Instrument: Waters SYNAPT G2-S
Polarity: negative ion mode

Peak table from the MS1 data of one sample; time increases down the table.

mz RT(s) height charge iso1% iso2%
254.034 64 1.9e3 - - -
231.099 64 1.4e3 - - -
382.137 64 1.3e3 - - -
551.161 64 7.8e2 - - -
286.007 64 7.6e2 - - -
238.039 64 6.9e2 - - -
115.003 64 4.7e2 - - -
470.131 64 4.3e2 - - -
254.983 64 4.3e2 - - -
345.023 64 4.1e2 - - -
221.066 64 4.0e2 - - -
206.984 64 3.2e2 - - -
113.024 65 4.7e3 1 5 -
282.006 65 3.9e3 - - -
160.061 65 2.8e3 - - -
279.072 65 1.7e3 - - -
168.981 65 1.5e3 - - -
131.034 65 1.3e3 - - -
201.088 65 1.2e3 - - -
192.052 65 9.1e2 - - -
303.083 65 8.0e2 - - -
303.069 65 6.6e2 - - -
227.018 65 3.2e2 - - -
319.067 66 3.2e3 - - -
351.120 66 2.8e3 - - -
354.083 66 1.7e3 - - -
418.111 66 1.6e3 - - -
310.097 66 1.6e3 - - -
253.039 66 1.1e3 - - -
396.054 66 9.9e2 - - -
234.990 66 8.9e2 - - -
193.035 66 8.2e2 - - -
207.015 66 6.4e2 - - -
292.103 66 4.4e2 - - -
327.131 66 3.7e2 - - -
494.127 66 2.5e2 - - -
652.086 66 2.3e2 - - -
581.173 68 2.6e3 1 30 -
257.078 68 1.9e3 - - -
173.986 68 1.5e3 - - -
